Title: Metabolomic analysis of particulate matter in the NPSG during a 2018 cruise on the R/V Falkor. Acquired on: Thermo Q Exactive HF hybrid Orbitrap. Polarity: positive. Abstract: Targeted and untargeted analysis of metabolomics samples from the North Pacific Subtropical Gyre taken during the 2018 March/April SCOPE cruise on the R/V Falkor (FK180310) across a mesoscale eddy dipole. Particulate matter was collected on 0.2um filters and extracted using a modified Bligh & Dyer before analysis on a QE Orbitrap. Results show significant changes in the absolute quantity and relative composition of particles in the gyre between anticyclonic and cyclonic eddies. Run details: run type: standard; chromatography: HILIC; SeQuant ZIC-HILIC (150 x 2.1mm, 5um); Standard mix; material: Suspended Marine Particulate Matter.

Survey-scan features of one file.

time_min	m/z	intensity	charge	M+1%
2.91	225.123	5.6e4	-	-
2.91	448.254	5.1e4	-	-
2.91	390.249	5.0e4	-	-
2.92	164.107	6.9e4	-	-
2.92	107.050	5.4e4	-	-
2.94	346.186	6.9e4	-	-
2.94	338.181	5.4e4	-	-
2.94	205.122	4.7e4	-	-
2.95	131.075	1.0e5	-	-
2.95	157.170	6.9e4	-	-
2.95	289.164	6.6e4	-	-
2.95	304.212	6.1e4	-	-
2.95	408.259	5.3e4	-	-
2.95	454.265	4.9e4	-	-
2.97	414.989	7.2e4	-	-
2.97	167.143	6.9e4	-	-
2.97	378.249	6.5e4	-	-
2.97	376.197	6.1e4	-	-
2.97	316.212	6.0e4	-	-
2.97	295.190	5.7e4	-	-
3.00	535.798	8.4e4	-	-
3.00	203.092	8.0e4	-	-
3.00	335.189	7.1e4	-	-
3.00	264.180	6.7e4	-	-
3.00	343.174	5.8e4	-	-
3.00	359.206	5.6e4	-	-
3.00	329.196	4.6e4	-	-
3.01	152.057	8.5e4	-	-
3.03	417.775	1.3e5	-	-
3.03	312.909	1.1e5	-	-
3.03	152.107	8.5e4	-	-
3.03	340.197	7.3e4	-	-
3.03	186.944	6.3e4	-	-
3.03	96.089	5.8e4	-	-
3.03	352.233	5.8e4	-	-
3.03	271.190	5.6e4	-	-
3.04	354.940	2.1e5	-	-
3.04	456.885	2.0e5	-	-
3.04	283.819	1.2e5	-	-
3.04	196.885	1.1e5	-	-
3.04	341.196	9.2e4	-	-
3.04	337.205	8.5e4	-	-
3.04	360.201	8.0e4	-	-
3.04	326.925	7.3e4	-	-
3.04	314.908	6.9e4	-	-
3.04	450.270	6.7e4	-	-
3.04	506.708	6.5e4	-	-
3.04	438.270	6.1e4	-	-
3.04	105.045	6.1e4	-	-
3.04	126.041	6.0e4	-	-
3.04	227.091	5.9e4	-	-
3.04	299.185	5.7e4	-	-
3.06	130.967	1.9e5	-	-
3.06	253.143	1.4e5	-	-
3.06	311.185	8.3e4	-	-
3.06	73.532	7.8e4	-	-
3.06	140.004	6.6e4	-	-
3.06	85.029	6.1e4	-	-
3.06	300.191	5.3e4	-	-
3.07	142.123	8.1e4	-	-
3.07	159.117	5.8e4	-	-
3.09	292.175	2.4e5	-	-
3.09	328.842	1.8e5	-	-
3.09	458.883	1.6e5	-	-
3.09	234.912	1.6e5	-	-
3.09	301.165	1.5e5	-	-
3.09	253.106	1.0e5	-	-
3.09	281.821	9.0e4	-	-
3.09	149.082	8.0e4	-	-
3.09	137.133	6.1e4	-	-
3.09	220.118	5.7e4	-	-
3.09	394.207	5.7e4	-	-
3.09	140.079	5.7e4	-	-
3.09	126.078	5.6e4	-	-
3.09	218.103	4.8e4	-	-
3.10	531.802	1.3e5	-	-
3.10	446.865	1.3e5	-	-
3.10	500.713	6.7e4	-	-
3.10	105.074	5.4e4	-	-
3.12	504.709	1.2e5	-	-
3.12	147.978	1.1e5	-	-
3.12	167.007	8.1e4	-	-
3.12	285.818	6.9e4	-	-
3.12	207.018	6.1e4	-	-
3.12	329.158	5.9e4	-	-
3.12	84.045	5.5e4	-	-
3.13	145.979	1.9e5	-	-
3.13	533.800	1.7e5	-	-
3.13	502.711	1.2e5	-	-
3.13	132.965	9.8e4	-	-
3.13	424.254	8.3e4	-	-
3.13	636.748	7.3e4	-	-
3.13	237.112	7.3e4	-	-
3.13	271.116	7.1e4	-	-
3.13	224.128	5.9e4	-	-
3.13	193.134	5.4e4	-	-
3.15	165.008	1.9e5	-	-
3.15	195.102	1.7e5	-	-
3.15	327.848	8.1e4	-	-
3.15	317.159	6.5e4	-	-
3.15	331.175	6.1e4	-	-
3.15	243.159	6.0e4	-	-
3.15	411.989	5.7e4	-	-
3.16	236.910	1.5e5	-	-
3.16	210.899	1.4e5	-	-
3.16	212.897	1.3e5	-	-
3.16	150.091	1.1e5	-	-
3.16	187.004	9.7e4	-	-
3.16	231.123	9.3e4	-	-
3.16	318.155	7.5e4	-	-
3.16	103.087	7.0e4	-	-
3.16	434.238	7.0e4	-	-
3.16	199.181	6.9e4	-	-
3.16	153.077	6.2e4	-	-
3.16	360.238	6.1e4	-	-
3.18	547.816	1.3e5	-	-
3.18	213.160	6.9e4	-	-
3.18	85.077	6.4e4	-	-
3.18	205.122	6.0e4	-	-
3.18	273.170	5.7e4	-	-
3.18	343.175	4.8e4	-	-
3.19	545.817	1.1e5	-	-
3.19	310.186	9.2e4	-	-
3.19	422.239	8.0e4	-	-
3.19	332.170	7.1e4	-	-
3.19	373.962	6.8e4	-	-
3.19	157.170	5.7e4	-	-
3.19	126.092	5.5e4	-	-
3.19	300.181	5.0e4	-	-
3.21	392.228	1.7e5	-	-
3.21	364.197	1.1e5	-	-
3.21	408.223	1.1e5	-	-
3.21	315.180	8.6e4	-	-
3.21	390.212	7.7e4	-	-
3.21	138.100	6.9e4	-	-
3.21	167.154	5.8e4	-	-
3.22	356.938	8.0e4	-	-
3.22	295.190	6.1e4	-	-
3.24	120.973	7.7e4	-	-
3.24	200.128	5.4e4	-	-
3.24	199.042	5.2e4	-	-
3.25	327.180	7.2e4	-	-
3.25	125.045	5.7e4	-	-
3.25	139.988	4.9e4	-	-
3.27	203.139	1.6e5	-	-
3.27	222.149	7.3e4	-	-
3.27	329.196	6.6e4	-	-
3.27	308.207	6.2e4	-	-
3.27	340.348	6.1e4	-	-
3.27	187.144	6.0e4	-	-
3.27	225.208	4.9e4	-	-
3.28	142.086	7.5e4	-	-
3.28	281.138	5.0e4	-	-
3.30	368.228	1.2e5	-	-
3.30	326.925	7.6e4	-	-
3.30	357.191	7.4e4	-	-
3.30	178.123	7.3e4	-	-
3.30	178.072	7.3e4	-	-
3.30	162.984	6.3e4	-	-
3.30	376.196	6.2e4	-	-
3.30	220.118	5.9e4	-	-
3.33	223.060	1.5e5	-	-
3.33	253.128	9.3e4	-	-
3.33	128.954	7.7e4	-	-
3.33	317.159	6.9e4	-	-
3.33	135.067	5.2e4	-	-
3.33	110.105	4.9e4	-	-
3.34	251.128	8.9e4	-	-
3.34	228.131	7.2e4	-	-
3.34	222.170	6.4e4	-	-
3.34	188.092	6.3e4	-	-
3.34	466.265	5.1e4	-	-
3.34	105.074	5.0e4	-	-
3.36	278.212	7.6e4	-	-
3.36	151.116	7.5e4	-	-
3.36	156.991	6.6e4	-	-
3.36	299.185	6.5e4	-	-
3.36	141.054	6.4e4	-	-
3.36	128.082	5.4e4	-	-
3.36	193.134	5.0e4	-	-
3.38	237.185	4.5e4	-	-
3.39	183.113	5.6e4	-	-
3.39	226.107	4.5e4	-	-
3.41	244.191	2.5e5	-	-
3.41	195.088	2.1e5	-	-
3.41	357.099	1.7e5	-	-
3.41	214.180	1.6e5	-	-
3.41	313.143	1.1e5	-	-
3.41	408.259	8.4e4	-	-
3.41	199.169	7.8e4	-	-
3.41	304.212	7.8e4	-	-
3.41	151.098	6.8e4	-	-
3.41	260.186	6.6e4	-	-
3.41	99.092	6.6e4	-	-
3.41	390.249	6.3e4	-	-
3.41	230.175	6.2e4	-	-
3.41	378.248	6.2e4	-	-
3.42	138.055	5.7e4	-	-
3.45	374.217	7.7e4	-	-
3.45	154.123	6.1e4	-	-
3.48	221.064	7.5e4	-	-
3.48	232.191	5.8e4	-	-
3.50	126.103	7.8e4	-	-
3.50	147.080	6.9e4	-	-
3.50	233.149	6.6e4	-	-
3.50	227.091	6.4e4	-	-
3.50	84.045	6.2e4	-	-
3.51	112.051	1.7e5	-	-
3.51	273.095	9.2e4	-	-
3.51	331.175	5.8e4	-	-
3.51	313.000	5.6e4	-	-
3.51	108.081	5.4e4	-	-
3.53	225.123	6.5e4	-	-
3.53	141.054	6.3e4	-	-
3.54	93.045	7.2e4	-	-
3.54	335.189	4.6e4	-	-
3.58	268.139	6.6e4	-	-
3.58	107.050	5.6e4	-	-
3.58	140.107	5.4e4	-	-
3.58	128.107	5.3e4	-	-
3.58	198.149	5.2e4	-	-
3.58	85.029	5.0e4	-	-
3.61	450.270	5.9e4	-	-
3.61	105.045	5.1e4	-	-
3.61	289.165	4.7e4	-	-
3.62	404.228	5.0e4	-	-
3.62	184.097	4.6e4	-	-
3.64	126.041	5.6e4	-	-
3.67	194.067	1.4e5	-	-
3.67	264.181	6.0e4	-	-
3.68	267.086	1.0e5	-	-
3.68	285.097	8.5e4	-	-
3.70	87.092	2.4e5	-	-
3.70	244.191	2.3e5	-	-
3.70	195.088	2.1e5	-	-
3.70	324.077	1.7e5	-	-
3.70	294.191	1.3e5	-	-
3.70	101.108	1.2e5	-	-
3.70	308.207	1.1e5	-	-
3.70	151.098	8.2e4	-	-
3.70	99.092	8.0e4	-	-
3.70	167.154	6.6e4	-	-
3.70	378.249	6.5e4	-	-
3.70	228.159	6.3e4	-	-
3.70	96.045	5.9e4	-	-
3.70	97.040	4.8e4	-	-
3.71	357.099	1.7e5	-	-
3.71	352.233	1.5e5	-	-
3.71	408.259	8.5e4	-	-
3.71	346.186	7.7e4	-	-
3.71	390.249	7.4e4	-	-
3.71	316.212	7.3e4	-	-
3.71	281.175	7.0e4	-	-
3.71	360.238	6.2e4	-	-
3.71	304.212	5.7e4	-	-
3.71	192.102	5.2e4	-	-
3.73	125.043	2.0e5	-	-
3.73	181.127	1.5e5	-	-
3.73	418.243	6.6e4	-	-
3.73	438.270	5.9e4	-	-
3.73	315.301	5.8e4	-	-
3.73	271.190	5.0e4	-	-
3.74	181.170	2.0e5	-	-
3.74	103.087	9.4e4	-	-
3.74	274.274	9.2e4	-	-
3.74	136.087	7.4e4	-	-
3.74	224.128	7.3e4	-	-
3.74	216.123	6.7e4	-	-
3.74	205.122	6.4e4	-	-
3.74	148.087	6.3e4	-	-
3.74	153.077	6.2e4	-	-
3.74	167.093	6.2e4	-	-
3.74	138.103	6.0e4	-	-
3.74	157.122	5.2e4	-	-
3.74	226.144	5.2e4	-	-
3.76	164.101	5.5e4	-	-
3.76	318.155	5.4e4	-	-
3.77	313.000	5.6e4	-	-
3.77	229.154	5.5e4	-	-
3.80	317.159	6.5e4	-	-
3.80	354.212	6.0e4	-	-
3.80	228.232	4.7e4	-	-
3.80	218.103	4.6e4	-	-
3.82	269.101	2.1e5	-	-
3.82	189.123	1.0e5	-	-
3.82	202.108	9.5e4	-	-
3.82	213.160	7.0e4	-	-
3.82	96.089	6.3e4	-	-
3.82	186.944	5.9e4	-	-
3.82	294.952	5.5e4	-	-
3.82	199.181	5.4e4	-	-
3.82	71.050	5.3e4	-	-
3.82	234.077	5.1e4	-	-
3.82	212.136	4.9e4	-	-
3.83	139.988	6.3e4	-	-
3.83	159.117	6.0e4	-	-
3.83	111.039	5.6e4	-	-
3.85	198.113	4.4e4	-	-
3.88	518.085	1.5e5	-	-
3.88	579.137	1.1e5	-	-
3.88	243.159	6.8e4	-	-
3.88	259.154	5.5e4	-	-
3.88	184.097	4.8e4	-	-
3.89	122.105	7.0e4	-	-
3.89	276.108	6.8e4	-	-
3.89	337.205	6.3e4	-	-
3.89	225.123	5.8e4	-	-
3.89	128.107	5.4e4	-	-
3.89	338.181	4.9e4	-	-
3.89	267.122	4.8e4	-	-
3.91	228.131	7.0e4	-	-
3.91	115.087	6.9e4	-	-
3.91	141.054	6.7e4	-	-
3.91	273.170	6.0e4	-	-
3.91	289.164	5.9e4	-	-
3.91	404.228	5.8e4	-	-
3.91	456.884	5.2e4	-	-
3.91	101.026	4.7e4	-	-
3.93	198.149	6.0e4	-	-
3.93	125.090	4.6e4	-	-
3.94	188.092	5.2e4	-	-
3.94	237.987	4.7e4	-	-
3.96	151.087	1.2e5	-	-
3.96	106.065	5.5e4	-	-
3.97	166.098	1.1e5	-	-
3.97	272.149	6.2e4	-	-
3.99	83.086	5.8e4	-	-
4.02	218.103	6.2e4	-	-
4.02	434.238	5.5e4	-	-
4.02	232.191	5.5e4	-	-
4.02	105.045	4.9e4	-	-
4.03	183.113	5.5e4	-	-
4.03	100.040	4.6e4	-	-
4.05	197.081	8.2e4	-	-
4.05	221.117	6.6e4	-	-
4.05	117.102	5.4e4	-	-
4.05	155.982	5.3e4	-	-
4.05	157.122	5.2e4	-	-
4.05	265.144	4.9e4	-	-
4.05	271.190	4.6e4	-	-
4.06	259.100	1.0e5	-	-
4.08	207.018	5.4e4	-	-
4.08	170.081	5.4e4	-	-
4.08	184.097	5.0e4	-	-
4.08	281.138	4.8e4	-	-
4.09	392.288	5.4e4	-	-
4.09	165.008	5.2e4	-	-
4.11	188.038	1.7e5	-	-
4.11	352.233	5.1e4	-	-
4.11	126.078	4.7e4	-	-
4.11	194.887	4.5e4	-	-
4.11	137.107	4.3e4	-	-
4.12	286.165	5.2e4	-	-
4.12	167.154	4.9e4	-	-
4.14	137.059	2.1e5	-	-
4.14	388.036	1.9e5	-	-
4.14	161.132	6.0e4	-	-
4.14	140.004	5.9e4	-	-
4.14	449.089	5.5e4	-	-
4.14	90.055	4.7e4	-	-
4.15	72.081	2.1e5	-	-
4.15	105.074	5.3e4	-	-
4.15	71.050	5.3e4	-	-
4.15	135.067	5.0e4	-	-
4.17	139.053	1.3e5	-	-
4.17	125.045	5.9e4	-	-
4.17	268.139	5.8e4	-	-
4.17	189.113	4.4e4	-	-
4.18	386.042	7.0e4	-	-
4.18	141.054	6.3e4	-	-
4.18	234.185	5.7e4	-	-
4.18	340.348	5.5e4	-	-
4.20	271.190	4.8e4	-	-
4.20	110.105	4.5e4	-	-
4.20	192.888	4.3e4	-	-
4.21	129.102	2.4e5	-	-
4.21	228.159	5.4e4	-	-
4.23	120.102	6.8e4	-	-
4.23	139.988	5.4e4	-	-
4.23	140.107	5.1e4	-	-
4.23	329.158	5.0e4	-	-
4.23	408.260	4.9e4	-	-
4.23	137.071	4.5e4	-	-
4.23	158.081	4.4e4	-	-
4.24	198.080	6.2e4	-	-
4.24	97.040	4.8e4	-	-
4.27	139.053	9.7e4	-	-
4.27	84.081	6.8e4	-	-
4.29	196.133	7.0e4	-	-
4.29	183.113	6.5e4	-	-
4.29	295.190	6.4e4	-	-
4.29	152.057	6.3e4	-	-
4.29	101.079	5.5e4	-	-
4.29	106.065	5.4e4	-	-
4.29	219.134	5.4e4	-	-
4.29	237.987	4.7e4	-	-
4.29	240.123	4.4e4	-	-
4.30	195.081	9.8e4	-	-
4.30	148.087	5.3e4	-	-
4.30	153.102	5.3e4	-	-
